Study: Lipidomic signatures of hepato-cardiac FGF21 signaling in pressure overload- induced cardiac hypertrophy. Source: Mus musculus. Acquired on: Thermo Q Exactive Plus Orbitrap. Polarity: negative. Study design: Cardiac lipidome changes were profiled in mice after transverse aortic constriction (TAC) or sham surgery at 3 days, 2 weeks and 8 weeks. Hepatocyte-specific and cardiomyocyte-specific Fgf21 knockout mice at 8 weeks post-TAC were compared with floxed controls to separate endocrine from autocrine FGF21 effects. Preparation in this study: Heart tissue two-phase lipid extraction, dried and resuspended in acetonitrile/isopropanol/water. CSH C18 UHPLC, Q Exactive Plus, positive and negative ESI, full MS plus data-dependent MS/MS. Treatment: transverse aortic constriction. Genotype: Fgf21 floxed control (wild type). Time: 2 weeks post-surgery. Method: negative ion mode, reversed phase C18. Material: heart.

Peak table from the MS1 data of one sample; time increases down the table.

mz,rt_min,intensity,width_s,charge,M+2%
892.609,13.09,9.2e4,12,-,-
367.020,13.09,8.6e4,89,-,-
615.046,13.09,7.5e4,226,-,-
896.641,13.10,1.8e5,6,1,-
869.612,13.10,9.6e4,13,-,-
855.596,13.10,8.6e4,29,-,-
389.006,13.10,7.1e4,22,-,-
230.987,13.10,6.6e4,18,-,-
1355.843,13.12,3.9e5,4,1,-
966.636,13.12,2.9e5,4,1,-
920.641,13.12,1.8e5,5,1,-
653.548,13.12,1.7e5,4,-,-
869.648,13.12,1.7e5,6,-,-
943.501,13.12,1.5e5,5,-,-
677.546,13.12,9.0e4,10,-,-
966.575,13.14,2.6e5,7,1,28
842.593,13.14,2.3e5,13,1,-
757.627,13.14,1.9e5,4,-,-
626.548,13.14,1.8e5,13,1,-
834.636,13.14,1.7e5,6,1,-
774.545,13.14,1.6e5,26,1,-
834.531,13.14,1.3e5,44,-,-
803.567,13.14,1.2e5,4,-,-
742.541,13.14,1.0e5,22,-,-
369.000,13.14,9.0e4,86,-,-
746.514,13.14,7.7e4,29,-,-
435.008,13.14,7.4e4,74,-,-
336.994,13.14,6.8e4,11,-,-
793.559,13.14,6.5e4,5,-,-
826.562,13.14,6.5e4,26,-,-
605.044,13.14,6.5e4,109,-,-
931.623,13.15,3.5e5,5,1,-
724.539,13.15,2.8e5,15,-,-
757.613,13.15,2.2e5,5,1,-
870.497,13.15,2.2e5,4,1,-
705.580,13.15,2.0e5,3,-,-
766.540,13.15,1.9e5,16,1,-
807.617,13.15,1.7e5,6,1,37
826.643,13.15,1.7e5,3,-,-
918.503,13.15,1.1e5,6,-,-
756.577,13.15,1.0e5,3,-,-
762.509,13.15,8.4e4,25,-,-
621.038,13.15,6.9e4,106,-,-
627.029,13.15,6.7e4,17,-,-
919.501,13.16,2.3e5,5,1,-
965.576,13.16,1.4e5,7,-,-
838.560,13.16,8.1e4,6,-,-
491.034,13.16,8.0e4,5,-,-
878.593,13.18,3.4e5,26,1,-
790.598,13.18,3.3e5,8,1,-
726.535,13.18,2.0e5,3,-,-
804.593,13.18,1.8e5,6,1,-
854.592,13.18,1.8e5,23,-,-
629.548,13.18,1.1e5,3,-,-
212.997,13.18,1.0e5,7,-,-
297.017,13.18,6.6e4,7,-,-
850.561,13.19,1.9e5,25,-,-
792.557,13.19,6.6e4,13,-,-
521.044,13.19,6.6e4,22,-,-
918.661,13.20,3.2e5,6,1,22
754.577,13.20,1.9e5,6,1,-
868.644,13.20,1.6e5,6,-,-
904.609,13.20,7.3e4,5,-,-
271.001,13.20,6.4e4,17,-,-
222.884,13.21,1.6e5,5,-,-
597.019,13.21,7.0e4,202,-,-
681.526,13.23,3.5e5,4,-,-
869.676,13.23,3.5e5,6,1,20
816.613,13.23,3.4e5,7,-,-
766.577,13.23,1.4e5,4,-,-
995.554,13.23,8.2e4,8,-,-
732.557,13.23,7.3e4,4,-,-
399.010,13.23,6.8e4,17,-,-
908.640,13.25,2.5e5,6,1,-
928.519,13.25,2.4e5,3,1,-
927.506,13.25,1.4e5,6,-,-
505.333,13.25,7.0e4,24,-,-
950.507,13.26,3.5e5,5,-,-
870.564,13.26,2.2e5,5,1,-
783.629,13.26,1.4e5,9,1,-
835.534,13.26,8.3e4,32,-,-
641.045,13.26,8.1e4,7,-,-
477.018,13.26,7.9e4,72,-,-
413.026,13.26,7.8e4,12,-,-
477.038,13.26,7.5e4,17,-,-
559.041,13.26,7.4e4,43,-,-
659.036,13.26,7.1e4,34,-,-
647.053,13.26,7.1e4,7,-,-
481.333,13.27,1.6e5,19,-,-
783.641,13.27,1.4e5,4,1,-
860.650,13.27,1.1e5,8,-,-
725.542,13.27,1.0e5,14,-,-
866.629,13.27,8.8e4,5,-,-
317.007,13.27,8.2e4,33,-,-
629.025,13.27,7.0e4,61,-,-
539.035,13.27,6.5e4,104,-,-
349.014,13.29,1.2e5,16,-,-
696.507,13.29,9.3e4,24,-,-
829.646,13.29,8.3e4,8,-,-
513.019,13.29,7.5e4,100,-,-
991.591,13.29,7.5e4,8,-,-
634.562,13.29,7.4e4,12,-,-
886.645,13.29,7.2e4,4,-,-
365.005,13.29,6.7e4,7,-,-
692.546,13.30,2.1e5,4,-,-
957.638,13.30,1.6e5,7,1,-
992.591,13.30,1.1e5,9,1,-
545.026,13.30,8.1e4,13,-,-
1152.764,13.32,3.0e5,3,-,-
851.564,13.32,1.0e5,18,-,-
212.997,13.32,8.1e4,4,-,-
565.049,13.32,7.9e4,217,-,-
612.558,13.33,3.4e5,4,-,-
910.656,13.33,3.3e5,7,1,-
212.910,13.33,2.5e5,8,-,-
673.574,13.33,1.2e5,5,-,-
803.629,13.33,1.2e5,10,-,-
724.572,13.33,1.0e5,4,-,-
339.009,13.33,7.8e4,8,-,-
258.901,13.35,3.5e5,7,-,-
201.858,13.35,2.5e5,7,-,-
732.556,13.35,2.4e5,4,-,-
774.582,13.35,1.8e5,4,1,-
854.611,13.35,8.5e4,3,-,-
433.049,13.35,6.9e4,67,-,-
873.643,13.36,2.0e5,8,1,-
712.566,13.36,1.5e5,5,-,-
851.475,13.36,1.4e5,5,-,-
802.471,13.36,1.3e5,4,-,-
198.864,13.36,1.1e5,9,-,-
212.997,13.36,8.1e4,6,-,-
259.901,13.36,8.0e4,5,-,-
215.845,13.36,7.8e4,6,-,-
880.608,13.37,1.1e5,11,-,-
790.574,13.37,1.1e5,4,-,-
928.621,13.39,3.8e5,4,-,-
230.988,13.39,9.2e4,10,-,-
856.608,13.39,8.0e4,13,-,-
953.522,13.39,7.6e4,7,-,-
676.589,13.41,3.2e5,8,-,-
708.616,13.41,2.1e5,4,1,-
894.661,13.41,2.1e5,5,1,-
250.995,13.41,1.3e5,251,-,-
797.590,13.42,2.7e5,5,-,-
960.670,13.42,2.7e5,4,-,-
877.490,13.42,2.2e5,5,-,-
762.603,13.42,1.3e5,6,-,-
828.486,13.44,3.7e5,5,1,-
1016.726,13.44,2.6e5,4,-,-
1005.606,13.46,3.4e5,5,-,-
934.656,13.46,2.8e5,6,1,-
925.663,13.46,2.8e5,6,-,-
927.506,13.46,2.1e5,5,-,-
904.515,13.46,2.0e5,7,1,-
267.006,13.46,9.1e4,159,-,-
265.148,13.46,6.5e4,8,-,-
784.588,13.48,2.2e5,12,-,-
830.608,13.48,2.0e5,6,-,-
792.592,13.48,1.9e5,5,-,-
557.025,13.48,8.5e4,70,-,-
979.592,13.50,3.8e5,6,-,-
899.647,13.50,3.7e5,6,-,-
863.687,13.50,3.6e5,5,1,-
844.644,13.50,3.4e5,8,-,-
700.611,13.50,2.7e5,4,-,-
785.590,13.50,1.9e5,6,-,-
497.025,13.50,1.2e5,19,-,-
870.659,13.50,1.0e5,12,-,-
459.328,13.50,9.3e4,25,-,-
593.044,13.50,9.0e4,18,-,-
190.993,13.50,7.3e4,67,-,-
824.632,13.52,1.1e5,5,-,-
665.044,13.52,9.8e4,25,-,-
303.008,13.52,7.4e4,89,-,-
350.989,13.52,6.9e4,26,-,-
255.026,13.52,6.7e4,26,-,-
273.017,13.53,1.6e5,39,-,-
383.016,13.53,1.0e5,217,-,-
517.031,13.53,6.6e4,67,-,-
626.574,13.54,1.6e5,4,-,-
319.003,13.54,1.0e5,71,-,-
918.624,13.54,9.7e4,12,-,-
286.996,13.54,7.8e4,12,-,-
340.860,13.54,7.4e4,9,-,-
245.004,13.54,6.9e4,19,-,-
249.016,13.54,6.8e4,62,-,-
649.515,13.54,6.8e4,11,-,-
215.013,13.54,6.7e4,72,-,-
1187.752,13.56,2.2e5,8,1,-
902.507,13.56,1.0e5,3,-,-
1009.569,13.56,8.6e4,7,-,-
974.617,13.56,7.9e4,7,1,-
599.035,13.56,7.6e4,51,-,-
221.004,13.56,6.9e4,16,-,-
238.995,13.56,6.5e4,10,-,-
431.033,13.56,6.5e4,13,-,-
854.503,13.57,2.4e5,3,1,-
903.506,13.57,2.2e5,4,1,-
816.593,13.58,3.5e5,4,1,-
792.593,13.58,1.7e5,5,1,-
212.997,13.58,9.7e4,7,-,-
244.985,13.58,7.7e4,115,-,-
159.065,13.58,6.5e4,18,-,-
832.610,13.59,3.1e5,16,-,-
561.037,13.59,8.1e4,87,-,-
463.023,13.59,7.4e4,26,-,-
743.609,13.61,3.2e5,5,1,-
936.672,13.61,2.6e5,6,1,-
870.624,13.61,2.3e5,19,1,-
1166.780,13.63,1.3e5,4,-,-
162.998,13.63,1.1e5,174,-,-
265.011,13.63,9.5e4,82,-,-
802.560,13.63,7.0e4,9,-,-
347.014,13.63,6.8e4,12,-,-
1213.767,13.63,6.7e4,5,-,-
592.570,13.64,2.6e5,3,-,-
373.011,13.64,1.4e5,164,-,-
405.017,13.64,1.3e5,101,-,-
483.046,13.64,8.5e4,245,-,-
223.019,13.64,8.3e4,94,-,-
207.004,13.64,8.2e4,108,-,-
485.025,13.64,6.9e4,86,-,-
692.493,13.65,2.9e5,3,-,-
910.656,13.65,2.6e5,6,1,-
750.557,13.65,2.3e5,3,-,-
830.609,13.65,1.7e5,5,-,-
218.988,13.65,1.7e5,6,-,-
782.608,13.65,1.4e5,4,1,-
152.996,13.65,1.2e5,28,-,-
357.000,13.65,9.1e4,11,-,-
220.984,13.65,7.7e4,38,-,-
224.997,13.65,7.6e4,179,-,-
633.037,13.65,7.5e4,54,-,-
641.045,13.65,7.3e4,57,-,-
399.027,13.65,7.3e4,84,-,-
317.007,13.65,7.3e4,12,-,-
182.986,13.65,7.2e4,75,-,-
539.035,13.65,6.5e4,60,-,-
320.998,13.65,6.5e4,8,-,-
445.032,13.65,6.5e4,40,-,-
258.901,13.67,1.9e5,9,-,-
180.988,13.67,1.2e5,89,-,-
419.033,13.67,1.2e5,135,-,-
391.002,13.67,1.1e5,73,-,-
708.616,13.67,8.3e4,6,-,-
154.991,13.67,8.3e4,87,-,-
403.022,13.67,8.2e4,9,-,-
312.992,13.67,7.7e4,11,-,-
495.029,13.67,7.7e4,26,-,-
353.005,13.67,7.7e4,65,-,-
264.991,13.67,7.2e4,84,-,-
289.012,13.67,7.1e4,79,-,-
617.063,13.67,7.1e4,7,-,-
567.028,13.67,7.0e4,15,-,-
577.032,13.67,7.0e4,16,-,-
477.018,13.67,6.9e4,11,-,-
513.019,13.67,6.7e4,15,-,-
563.016,13.67,6.7e4,9,-,-
461.044,13.67,6.6e4,12,-,-
670.600,13.68,2.2e5,5,1,-
921.517,13.68,2.1e5,4,1,-
872.512,13.68,2.0e5,4,-,-
894.625,13.68,1.8e5,6,1,-
201.858,13.68,1.6e5,6,-,-
920.519,13.68,1.0e5,5,-,-
595.023,13.68,8.1e4,7,-,-
301.012,13.68,7.0e4,47,-,-
545.026,13.68,6.6e4,87,-,-
896.646,13.70,2.8e5,4,-,-
682.600,13.70,1.4e5,7,-,-
716.561,13.70,1.3e5,4,-,-
271.001,13.70,7.6e4,60,-,-
742.577,13.72,1.7e5,8,-,-
974.661,13.73,2.3e5,4,-,-
1008.622,13.73,1.1e5,4,-,-
262.995,13.73,1.0e5,53,-,-
176.997,13.73,1.0e5,32,-,-
473.005,13.73,8.2e4,64,-,-
205.009,13.73,7.2e4,36,-,-
565.012,13.73,6.8e4,66,-,-
619.022,13.73,6.8e4,85,-,-
686.577,13.74,1.7e5,5,-,-
204.989,13.74,8.1e4,156,-,-
257.005,13.74,8.0e4,60,-,-
215.092,13.74,7.6e4,7,-,-
982.607,13.74,7.6e4,3,-,-
611.565,13.74,7.1e4,33,-,-
679.059,13.74,6.9e4,30,-,-
818.608,13.74,6.9e4,4,-,-
224.998,13.74,6.8e4,16,-,-
776.573,13.75,2.2e5,4,-,-
618.586,13.75,1.5e5,4,-,-
874.635,13.75,1.2e5,6,1,-
619.589,13.75,9.9e4,3,-,-
743.580,13.75,9.9e4,8,-,-
284.997,13.75,9.1e4,39,-,-
696.616,13.75,6.9e4,5,-,-
179.011,13.75,6.6e4,7,-,-
212.910,13.77,2.0e5,16,-,-
726.582,13.77,1.3e5,10,1,-
212.997,13.77,9.1e4,12,-,-
230.988,13.77,8.3e4,20,-,-
793.596,13.77,7.9e4,4,-,-
1004.727,13.78,3.0e5,4,1,19
907.695,13.79,1.7e5,7,1,-
152.996,13.79,9.3e4,57,-,-
429.037,13.79,6.9e4,84,-,-
1048.739,13.82,1.6e5,4,1,-
451.039,13.82,9.3e4,66,-,-
297.163,13.82,6.5e4,12,-,-
785.658,13.83,3.9e5,5,1,31
862.666,13.83,3.6e5,8,1,17
993.608,13.83,3.5e5,7,-,-
1074.754,13.83,1.1e5,3,1,-
917.607,13.83,1.0e5,5,-,-
877.703,13.84,3.5e5,5,1,18
695.505,13.84,1.8e5,12,1,-
1024.740,13.84,1.4e5,6,1,-
714.626,13.84,1.2e5,3,-,-
751.567,13.85,2.3e5,8,1,-
723.536,13.85,2.3e5,32,-,-
654.580,13.85,8.8e4,6,-,-
598.517,13.85,8.1e4,10,-,-
295.002,13.85,7.0e4,82,-,-
715.041,13.85,6.9e4,15,-,-
799.607,13.87,3.7e5,5,-,-
766.567,13.87,3.2e5,4,-,-
708.577,13.87,1.4e5,3,-,-
848.639,13.87,1.3e5,5,1,-
435.008,13.87,7.5e4,29,-,-
794.607,13.87,6.5e4,4,-,-
657.580,13.88,1.3e5,4,-,-
1050.755,13.88,8.8e4,11,-,-
320.998,13.88,6.5e4,75,-,-
860.619,13.90,3.5e5,5,1,-
874.656,13.90,1.9e5,10,1,-
858.625,13.90,1.9e5,14,-,-
194.988,13.90,9.3e4,101,-,-
403.022,13.90,7.1e4,76,-,-
245.004,13.90,6.7e4,11,-,-
1180.796,13.91,3.6e5,3,1,-
830.674,13.92,3.1e5,3,-,-
727.622,13.92,1.9e5,4,-,-
198.941,13.92,1.8e5,115,-,-
944.652,13.92,1.7e5,3,-,-
757.624,13.92,1.3e5,4,-,-
778.619,13.92,9.5e4,4,-,-
701.606,13.94,1.6e5,7,-,-
859.628,13.94,8.6e4,13,-,-
924.672,13.94,7.4e4,4,-,-
799.596,13.95,3.2e5,6,1,-
642.561,13.96,2.8e5,4,-,-
720.577,13.96,2.0e5,3,1,-
259.901,13.96,1.4e5,10,-,-
219.832,13.96,8.8e4,9,-,-
190.858,13.96,7.6e4,9,-,-
245.895,13.96,6.6e4,7,-,-
808.625,13.98,2.3e5,5,1,-
243.899,13.98,1.9e5,8,-,-
198.864,13.98,1.8e5,11,-,-
850.635,13.98,1.1e5,6,-,-
848.619,13.98,9.9e4,4,1,-
217.878,13.98,8.5e4,7,-,-
868.690,13.98,7.1e4,3,-,-
1055.735,14.00,1.5e5,4,1,-
786.603,14.01,2.4e5,7,1,-
832.646,14.01,2.1e5,3,1,-
824.620,14.01,1.9e5,4,1,-
910.662,14.01,1.5e5,3,-,-
243.953,14.01,1.3e5,11,-,-
215.845,14.01,1.1e5,11,-,-
202.856,14.01,1.0e5,10,-,-
245.004,14.01,6.6e4,6,-,-
832.625,14.02,2.8e5,5,1,-
846.661,14.02,2.5e5,10,1,-
891.691,14.02,1.9e5,3,-,-
818.599,14.02,1.8e5,3,-,-
199.850,14.02,1.4e5,9,-,-
401.881,14.02,7.5e4,8,-,-
893.668,14.03,3.0e5,4,1,-
212.910,14.05,3.5e5,14,-,-
900.672,14.05,2.7e5,6,1,19
691.568,14.05,1.1e5,7,-,-
632.592,14.05,9.9e4,3,-,-
872.676,14.05,6.9e4,14,-,-
962.688,14.06,2.6e5,6,1,-
790.588,14.06,1.7e5,3,-,-
670.573,14.06,1.3e5,4,-,-
862.635,14.06,1.0e5,4,-,-
367.021,14.06,7.3e4,83,-,-
746.593,14.07,3.1e5,5,1,-
397.011,14.07,6.8e4,36,-,-
732.593,14.08,1.6e5,5,1,-
212.997,14.08,8.6e4,9,-,-
340.860,14.10,9.6e4,10,-,-
800.664,14.11,2.7e5,6,1,-
469.030,14.11,1.1e5,81,-,-
626.549,14.11,7.6e4,12,-,-
799.672,14.13,3.6e5,6,1,22
862.655,14.13,2.9e5,9,1,20
